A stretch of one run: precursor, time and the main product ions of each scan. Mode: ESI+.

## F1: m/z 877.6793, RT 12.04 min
strong (>30%): 877.6790
weak (<5%): 594.2776 595.2816 811.4597 309.2701 874.5748 812.4764 873.5763 207.9812 596.2786 875.6044 535.2498 743.6311 310.2696

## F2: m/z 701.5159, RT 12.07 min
strong (>30%): 701.5139 293.1227
medium (5-30%): 294.1254 359.2853
weak (<5%): 360.2849 317.1601 295.1339 699.5419 179.1207 255.1957 147.0892 341.1982 226.9359 203.1592 97.0690 344.2224 123.0875

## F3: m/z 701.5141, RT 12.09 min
strong (>30%): 701.5133 293.1226
medium (5-30%): 294.1287 359.2874
weak (<5%): 699.5370 435.3358 383.3592 433.3261 319.1739 97.0693 186.1324 360.2876 317.1512 226.9309 175.1264 109.0707 210.1619 698.5730

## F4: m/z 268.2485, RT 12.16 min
strong (>30%): 226.2355 186.2002
medium (5-30%): 227.2383 268.2483 83.0510 97.0714 102.0959 184.1851 95.0510 187.2028 170.1660 79.0200
weak (<5%): 81.0375 114.0988 266.1861 123.0498 163.0853 191.1611

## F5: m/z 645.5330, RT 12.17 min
strong (>30%): 520.5048 502.4940 264.2533 500.4777 280.2493 521.5084 518.4899 503.4977
medium (5-30%): 262.2378 265.2564 501.4820 519.4915 281.2536 504.5017 522.5135 263.2404 627.5205
weak (<5%): 256.2478

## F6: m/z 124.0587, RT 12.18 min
strong (>30%): 124.0584 83.0267
medium (5-30%): 122.0678 107.0269 121.0594 77.0031 108.0363
weak (<5%): 109.0376 84.0108

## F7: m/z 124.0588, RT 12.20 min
strong (>30%): 124.0587
medium (5-30%): 83.0266 107.0303 122.0659 108.0335
weak (<5%): 65.9972 80.0163 64.8910 106.0349 121.0565 62.8931 79.0202 94.0301 77.0056 81.0330 95.0166

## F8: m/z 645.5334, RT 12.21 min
strong (>30%): 520.5052 502.4948 264.2536 518.4882 280.2495 500.4791 521.5099 503.4980
medium (5-30%): 262.2378 501.4819 265.2575 519.4932 522.5142 263.2420 281.2526 504.5009
weak (<5%): 135.0905 627.5251

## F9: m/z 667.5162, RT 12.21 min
strong (>30%): 667.5164 147.9881 560.5004 542.4899 558.4828 665.5001 540.4742 561.5041
medium (5-30%): 543.4907 129.9751 226.9337 559.4894 541.4759 158.9391 101.9398
weak (<5%): 544.5054 622.0362 520.5058

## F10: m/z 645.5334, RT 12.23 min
strong (>30%): 520.5052 502.4948 264.2539 500.4797 518.4903 280.2498 521.5082 503.4969 262.2377
medium (5-30%): 501.4823 519.4933 265.2567 281.2531 263.2407 256.2473
weak (<5%): 627.5240 522.5150 95.0535

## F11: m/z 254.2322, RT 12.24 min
strong (>30%): 212.2180
medium (5-30%): 254.2336 115.9363 213.2190 69.0335 83.0517 210.1991
weak (<5%): 97.0713 109.0702 137.1061 95.0536 72.0465 171.0921 156.1474 228.8772 128.1144 208.1419 214.1975

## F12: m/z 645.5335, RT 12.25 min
strong (>30%): 520.5062 502.4949 264.2538 500.4800 518.4896 280.2497 503.4983 262.2380 521.5102
medium (5-30%): 519.4935 501.4824 265.2571 263.2410 281.2530 522.5147 256.2504 504.5025 126.0039

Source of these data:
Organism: Sarcophyton trocheliophorum
MS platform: maXis
Sample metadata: method: C18 reverse phase, ESI positive, maXis; latitude and longitude as deposited: 7.27 N, 134.53 E; material: soft coral crude extract; extract: dichloromethane-methanol (1:1); setting: Short Drop-Off
Project: Sarcophyton coral samples from Palau
Keywords: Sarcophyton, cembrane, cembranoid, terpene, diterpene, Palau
